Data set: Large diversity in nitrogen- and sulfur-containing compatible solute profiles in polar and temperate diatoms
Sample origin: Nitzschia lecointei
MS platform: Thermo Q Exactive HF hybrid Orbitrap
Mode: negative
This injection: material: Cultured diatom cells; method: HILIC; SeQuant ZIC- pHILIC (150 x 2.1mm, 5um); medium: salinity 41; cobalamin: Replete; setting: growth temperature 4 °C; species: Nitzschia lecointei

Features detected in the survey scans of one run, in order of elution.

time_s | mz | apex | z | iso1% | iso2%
330 | 238.128 | 1.0e5 | - | - | -
331 | 61.036 | 2.6e5 | - | - | -
331 | 60.979 | 2.5e5 | - | - | -
331 | 87.044 | 1.8e5 | - | - | -
331 | 219.175 | 8.7e4 | - | - | -
332 | 60.947 | 3.2e5 | - | - | -
333 | 60.974 | 1.8e5 | - | - | -
333 | 163.062 | 1.3e5 | - | - | -
334 | 73.028 | 1.8e5 | - | - | -
334 | 88.039 | 9.5e4 | - | - | -
335 | 110.035 | 1.9e5 | - | - | -
335 | 118.040 | 1.8e5 | - | - | -
336 | 132.056 | 5.5e5 | - | - | -
336 | 91.029 | 4.7e5 | - | - | -
336 | 120.056 | 3.1e5 | - | - | -
336 | 133.051 | 2.1e5 | - | - | -
336 | 171.067 | 1.4e5 | - | - | -
337 | 122.035 | 1.4e5 | - | - | -
337 | 96.008 | 1.3e5 | - | - | -
337 | 124.051 | 1.1e5 | - | - | -
337 | 277.145 | 9.6e4 | - | - | -
337 | 100.039 | 8.2e4 | - | - | -
338 | 213.074 | 2.6e5 | - | - | -
338 | 154.946 | 9.2e4 | - | - | -
339 | 61.016 | 4.6e5 | - | - | -
339 | 206.163 | 1.3e5 | - | - | -
340 | 101.060 | 1.2e5 | - | - | -
341 | 61.006 | 2.3e5 | - | - | -
341 | 112.998 | 1.6e5 | - | - | -
342 | 60.967 | 6.4e5 | - | - | -
342 | 61.005 | 2.4e5 | - | - | -
343 | 114.935 | 5.4e5 | - | - | -
343 | 214.079 | 2.0e5 | - | - | -
343 | 283.637 | 9.6e4 | - | - | -
344 | 91.039 | 1.4e5 | - | - | -
344 | 123.901 | 7.5e4 | - | - | -
344 | 297.153 | 7.3e4 | - | - | -
345 | 157.123 | 3.0e5 | - | - | -
345 | 167.057 | 9.6e4 | - | - | -
345 | 165.074 | 2.2e5 | - | - | -
345 | 154.087 | 1.7e5 | - | - | -
345 | 74.993 | 1.1e5 | - | - | -
345 | 72.992 | 1.1e5 | - | - | -
348 | 114.935 | 5.4e5 | - | - | -
348 | 60.957 | 2.5e5 | - | - | -
349 | 82.040 | 6.9e5 | - | - | -
349 | 88.003 | 1.3e5 | - | - | -
349 | 171.067 | 1.2e5 | - | - | -
353 | 100.985 | 1.5e5 | - | - | -
353 | 147.044 | 1.2e5 | - | - | -
355 | 114.935 | 5.4e5 | - | - | -
355 | 101.023 | 1.5e5 | - | - | -
356 | 111.019 | 4.5e5 | - | - | -
356 | 227.201 | 1.8e5 | - | - | -
356 | 239.140 | 1.2e5 | - | - | -
357 | 92.024 | 5.3e5 | - | - | -
357 | 133.051 | 3.6e5 | - | - | -
357 | 68.013 | 3.5e5 | - | - | -
357 | 123.055 | 3.3e5 | - | - | -
357 | 121.051 | 3.2e5 | - | - | -
357 | 118.040 | 2.5e5 | - | - | -
357 | 134.035 | 2.4e5 | - | - | -
357 | 171.067 | 2.3e5 | - | - | -
357 | 96.008 | 1.6e5 | - | - | -
357 | 175.062 | 1.6e5 | - | - | -
357 | 167.057 | 1.1e5 | - | - | -
358 | 60.973 | 1.6e5 | - | - | -
359 | 301.804 | 7.8e4 | - | - | -
359 | 227.439 | 1.9e5 | - | - | -
359 | 169.098 | 7.8e4 | - | - | -
360 | 145.051 | 4.6e5 | - | - | -
360 | 136.051 | 2.6e5 | - | - | -
360 | 157.051 | 2.6e5 | - | - | -
360 | 148.051 | 2.3e5 | - | - | -
360 | 138.066 | 2.3e5 | - | - | -
360 | 102.055 | 2.3e5 | - | - | -
360 | 111.055 | 2.2e5 | - | - | -
360 | 124.051 | 1.9e5 | - | - | -
360 | 146.071 | 1.4e5 | - | - | -
361 | 91.029 | 6.4e5 | - | - | -
361 | 105.045 | 3.4e5 | - | - | -
361 | 130.040 | 2.8e5 | - | - | -
361 | 81.045 | 2.5e5 | - | - | -
361 | 124.990 | 2.3e5 | - | - | -
361 | 150.066 | 1.9e5 | - | - | -
361 | 107.024 | 1.6e5 | - | - | -
361 | 96.056 | 1.5e5 | - | - | -
361 | 99.019 | 1.4e5 | - | - | -
361 | 155.009 | 1.3e5 | - | - | -
362 | 61.010 | 1.8e5 | - | - | -
363 | 114.935 | 5.6e5 | - | - | -
364 | 306.058 | 2.1e5 | - | - | -
364 | 293.176 | 1.0e5 | - | - | -
364 | 283.637 | 7.8e4 | - | - | -
365 | 60.967 | 6.7e5 | - | - | -
365 | 160.061 | 3.4e5 | - | - | -
368 | 72.992 | 1.1e5 | - | - | -
368 | 277.145 | 9.8e4 | - | - | -
370 | 61.017 | 4.5e5 | - | - | -
370 | 120.056 | 2.0e5 | - | - | -
370 | 101.023 | 1.2e5 | - | - | -
371 | 145.051 | 2.6e5 | - | - | -
371 | 61.036 | 2.0e5 | - | - | -
371 | 157.051 | 1.4e5 | - | - | -
371 | 74.993 | 1.3e5 | - | - | -
371 | 110.035 | 1.0e5 | - | - | -
372 | 165.019 | 1.6e5 | - | - | -
372 | 206.163 | 9.6e4 | - | - | -
372 | 214.080 | 2.7e5 | - | - | -
372 | 155.009 | 7.9e4 | - | - | -
373 | 325.185 | 1.6e5 | - | - | -
373 | 227.437 | 1.4e5 | - | - | -
373 | 129.038 | 9.8e4 | - | - | -
373 | 134.046 | 9.5e4 | - | - | -
374 | 96.984 | 8.3e4 | - | - | -
376 | 61.004 | 2.4e5 | - | - | -
376 | 322.989 | 1.3e5 | - | - | -
376 | 239.140 | 1.1e5 | - | - | -
377 | 101.060 | 1.5e5 | - | - | -
377 | 324.987 | 1.1e5 | - | - | -
377 | 95.024 | 7.9e4 | - | - | -
378 | 114.935 | 5.3e5 | - | - | -
378 | 165.894 | 1.1e5 | - | - | -
379 | 96.976 | 2.7e5 | - | - | -
380 | 254.882 | 1.9e5 | - | - | -
381 | 252.884 | 1.8e5 | - | - | -
382 | 60.957 | 3.1e5 | - | - | -
382 | 235.121 | 7.5e4 | - | - | -
383 | 121.028 | 1.6e5 | - | - | -
384 | 92.024 | 2.1e5 | - | - | -
384 | 107.024 | 1.0e5 | - | - | -
385 | 121.051 | 1.2e5 | - | - | -
386 | 61.027 | 3.0e5 | - | - | -
387 | 471.864 | 1.5e5 | - | - | -
388 | 167.851 | 9.1e4 | - | - | -
389 | 60.983 | 7.1e5 | - | - | -
389 | 459.866 | 1.8e5 | - | - | -
389 | 73.028 | 1.4e5 | - | - | -
390 | 196.028 | 2.8e5 | - | - | -
390 | 227.438 | 2.1e5 | - | - | -
390 | 455.870 | 1.7e5 | - | - | -
393 | 457.868 | 2.5e5 | - | - | -
393 | 68.013 | 1.3e5 | - | - | -
393 | 117.018 | 1.0e5 | - | - | -
394 | 473.862 | 2.7e5 | - | - | -
394 | 74.993 | 1.0e5 | - | - | -
395 | 305.680 | 5.3e5 | - | - | -
395 | 114.935 | 5.1e5 | - | - | -
395 | 205.901 | 3.8e5 | - | - | -
395 | 60.979 | 2.6e5 | - | - | -
395 | 60.974 | 1.4e5 | - | - | -
397 | 180.826 | 4.6e5 | - | - | -
397 | 475.860 | 1.8e5 | - | - | -
397 | 60.974 | 1.6e5 | - | - | -
397 | 390.822 | 1.0e5 | - | - | -
398 | 91.029 | 5.8e5 | - | - | -
398 | 132.056 | 5.0e5 | - | - | -
398 | 120.056 | 3.4e5 | - | - | -
398 | 299.685 | 2.7e5 | - | - | -
398 | 145.051 | 2.7e5 | - | - | -
398 | 130.040 | 2.4e5 | - | - | -
398 | 105.045 | 2.3e5 | - | - | -
399 | 207.898 | 2.7e5 | - | - | -
399 | 87.044 | 1.6e5 | - | - | -
400 | 214.081 | 3.0e5 | - | - | -
400 | 61.010 | 1.4e5 | - | - | -
400 | 112.998 | 1.4e5 | - | - | -
400 | 302.683 | 1.3e5 | - | - | -
400 | 332.883 | 1.8e5 | - | - | -
400 | 330.885 | 1.6e5 | - | - | -
400 | 99.019 | 1.0e5 | - | - | -
401 | 61.017 | 6.6e5 | - | - | -
401 | 203.903 | 2.1e5 | - | - | -
402 | 60.869 | 4.9e5 | - | - | -
402 | 60.957 | 2.9e5 | - | - | -
402 | 157.011 | 1.2e5 | - | - | -
402 | 220.767 | 1.2e5 | - | - | -
403 | 392.820 | 1.6e5 | - | - | -
403 | 101.060 | 1.4e5 | - | - | -
403 | 148.952 | 8.4e4 | - | - | -
404 | 61.998 | 2.3e5 | - | - | -
404 | 163.062 | 2.3e5 | - | - | -
404 | 92.024 | 2.3e5 | - | - | -
404 | 134.035 | 2.0e5 | - | - | -
404 | 227.441 | 1.9e5 | - | - | -
404 | 148.051 | 1.9e5 | - | - | -
405 | 65.013 | 2.1e5 | - | - | -
406 | 302.683 | 1.8e5 | - | - | -
407 | 311.169 | 1.6e5 | - | - | -
408 | 227.202 | 1.5e5 | - | - | -
409 | 169.849 | 2.1e5 | - | - | -
409 | 61.009 | 1.6e5 | - | - | -
409 | 167.851 | 1.5e5 | - | - | -
410 | 222.765 | 2.8e5 | - | - | -
410 | 105.045 | 2.2e5 | - | - | -
411 | 224.763 | 2.0e5 | - | - | -
414 | 252.884 | 1.7e5 | - | - | -
414 | 206.163 | 1.3e5 | - | - | -
414 | 307.678 | 1.3e5 | - | - | -
415 | 181.842 | 2.0e5 | - | - | -
